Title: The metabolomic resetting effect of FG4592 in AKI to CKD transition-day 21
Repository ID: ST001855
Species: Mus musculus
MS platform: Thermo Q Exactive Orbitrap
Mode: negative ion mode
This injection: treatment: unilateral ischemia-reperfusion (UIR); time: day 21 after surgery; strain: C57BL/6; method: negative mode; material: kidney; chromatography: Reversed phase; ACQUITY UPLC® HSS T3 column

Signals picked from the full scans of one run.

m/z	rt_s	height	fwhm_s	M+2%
116.070	488	6.0e5	7	-
371.081	489	3.2e4	4	-
286.166	489	2.9e4	12	-
255.992	489	5.8e4	4	-
256.156	490	3.6e4	4	-
217.029	490	3.1e4	81	-
130.050	491	2.3e5	5	-
134.046	492	5.5e5	6	-
369.229	492	3.7e4	8	-
117.018	492	2.6e5	2	-
248.006	492	4.0e4	4	-
116.070	492	6.3e5	9	-
211.097	493	2.9e4	8	-
223.064	493	3.2e4	3	-
112.984	494	6.3e5	9	-
117.018	494	2.9e5	7	8
144.065	494	2.4e5	55	-
201.113	494	9.5e4	8	-
273.884	494	3.7e4	30	-
235.953	494	7.6e4	52	-
280.993	494	4.0e4	3	-
282.991	494	3.8e4	3	-
539.124	494	5.1e4	3	-
134.046	495	5.1e5	3	-
313.120	495	9.8e4	7	-
200.129	495	4.2e4	4	-
284.079	496	1.2e5	3	-
261.070	497	3.8e4	5	-
514.325	497	4.3e5	4	5
487.306	497	2.4e5	4	28
569.265	497	4.5e4	3	-
242.140	497	3.9e4	5	-
497.335	497	3.7e4	3	-
219.123	497	3.1e4	7	-
151.025	498	2.8e5	88	-
535.291	498	3.6e4	4	-
130.050	498	2.3e5	28	-
278.107	498	4.4e4	4	-
169.086	499	5.0e4	7	-
349.003	499	3.5e4	5	-
293.064	499	9.3e4	4	-
281.140	500	4.0e4	11	-
116.070	501	5.6e5	4	-
134.046	501	5.1e5	5	-
121.028	501	3.4e5	252	-
229.053	503	5.7e4	4	-
116.070	503	5.9e5	2	-
515.087	503	4.5e5	4	-
158.977	503	3.7e5	115	-
247.155	503	1.2e5	7	-
473.146	503	3.4e4	3	-
234.974	503	3.4e4	4	-
404.105	504	3.3e4	34	-
272.884	504	1.4e5	88	-
117.018	505	2.7e5	6	-
135.893	505	1.9e5	69	-
263.129	505	1.3e5	5	-
302.198	505	6.1e4	10	-
337.089	505	4.1e4	81	-
291.091	505	3.1e4	5	-
134.046	505	5.5e5	8	-
221.081	505	1.2e5	13	-
387.239	505	9.2e4	7	-
209.094	506	3.0e4	6	-
320.151	506	7.2e4	4	-
116.070	507	6.0e5	5	-
215.032	508	7.6e4	107	-
273.171	508	1.0e5	8	-
257.176	508	5.8e4	13	-
393.066	510	1.6e5	4	-
335.023	510	4.0e4	5	-
379.161	510	8.3e4	3	-
396.151	510	8.0e4	3	-
369.132	510	7.3e4	3	-
336.149	510	6.5e4	4	-
112.984	511	6.5e5	13	-
433.115	512	3.1e5	4	-
265.029	512	7.6e4	4	-
303.145	512	7.6e4	5	-
116.070	512	6.1e5	4	-
333.008	512	4.9e5	4	-
210.113	513	1.1e5	4	-
255.053	513	3.7e4	3	-
117.018	513	2.9e5	18	-
172.039	513	3.8e4	13	-
284.079	514	1.3e5	3	-
514.325	514	8.5e4	4	-
487.306	514	6.9e4	4	-
198.076	514	3.0e4	15	-
118.049	514	2.2e5	201	-
187.087	517	2.9e5	4	-
228.160	517	8.5e4	11	-
387.239	517	8.0e4	8	-
401.219	517	4.8e4	9	-
198.113	517	4.7e4	5	-
363.019	517	1.8e5	4	-
349.003	517	4.9e4	6	-
116.070	518	6.1e5	6	-
383.211	518	2.8e5	5	-
410.222	518	1.9e5	4	-
415.198	518	6.4e4	8	-
335.024	518	3.9e4	3	-
355.140	519	2.7e5	4	-
627.410	520	1.7e5	3	-
600.391	520	1.1e5	3	35
308.993	520	3.7e4	23	-
112.984	520	6.0e5	6	-
134.046	521	5.4e5	15	-
88.039	521	1.8e5	37	-
173.117	522	1.0e5	48	-
273.171	522	7.9e4	14	-
381.102	522	1.1e5	4	-
89.025	522	4.1e4	2	-
515.087	523	4.7e4	3	-
309.102	523	3.5e4	8	-
373.151	523	5.8e4	3	-
209.118	523	4.0e4	12	-
242.140	523	3.3e4	3	-
348.149	524	1.3e5	4	-
118.049	524	2.3e5	11	-
183.102	525	4.0e4	14	-
353.154	526	4.0e4	3	-
371.244	526	4.0e4	6	-
136.998	526	1.9e5	62	-
453.190	526	5.0e4	9	-
438.219	526	3.0e4	7	-
370.232	526	8.2e5	19	-
112.984	526	6.1e5	4	-
116.070	527	6.0e5	3	-
198.113	527	4.0e4	7	-
469.154	528	1.4e5	13	-
323.125	528	3.0e4	4	-
291.001	528	4.0e4	3	-
116.070	530	6.1e5	3	-
134.046	530	5.5e5	4	-
371.234	530	1.2e5	17	-
437.216	530	7.8e4	14	-
125.034	530	2.5e5	40	-
389.059	530	6.8e4	4	-
191.068	531	5.5e5	5	-
136.015	532	3.1e4	6	-
116.070	532	6.5e5	13	-
427.187	532	3.4e4	14	-
134.046	533	5.6e5	11	-
286.166	533	1.0e5	5	-
260.096	533	9.8e4	4	-
359.151	534	7.4e4	3	-
141.922	534	7.0e4	3	-
262.112	534	4.9e4	3	-
269.140	534	3.7e4	17	-
229.144	534	5.5e4	16	-
227.128	535	1.2e5	17	-
414.214	535	1.0e5	4	-
343.224	535	4.8e4	3	-
432.224	535	7.7e5	19	4
405.205	535	4.6e5	18	33
202.090	535	8.6e4	3	-
382.191	535	3.3e4	4	-
309.171	535	2.9e4	18	-
125.899	535	2.9e4	20	-
253.145	536	5.1e4	6	-
300.182	536	1.3e5	10	-
200.128	536	1.2e5	4	-
431.229	536	8.0e4	10	-
361.202	536	4.8e4	4	-
986.458	536	3.3e4	3	-
222.113	537	9.1e4	5	-
713.475	537	4.7e4	3	-
740.495	537	4.2e4	3	-
387.239	537	8.0e4	5	-
986.692	537	6.3e4	10	-
305.161	537	4.7e4	3	-
657.281	538	3.5e4	6	-
931.764	538	3.5e4	8	-
337.039	538	7.6e4	4	-
243.160	538	5.5e4	24	-
986.573	538	5.5e4	8	-
277.147	538	4.8e4	16	-
275.187	538	3.0e4	7	-
401.219	538	5.4e4	7	-
242.943	538	4.3e4	30	-
175.959	538	3.0e4	11	-
389.161	539	7.0e4	5	-
243.124	539	6.9e4	10	-
298.166	539	4.4e4	6	-
181.086	539	4.0e4	12	-
313.120	540	2.5e5	8	-
986.633	540	5.0e4	11	-
986.514	540	5.6e4	13	-
326.018	540	3.2e4	31	-
297.244	540	3.1e4	29	-
122.023	541	5.2e5	152	-
357.240	541	4.7e5	4	-
410.222	541	3.8e5	4	-
130.050	541	2.9e5	128	-
420.236	541	2.4e5	4	-
141.922	541	1.9e5	5	-
393.217	541	4.7e4	5	-
241.144	541	4.3e4	23	-
164.071	541	7.4e5	147	-
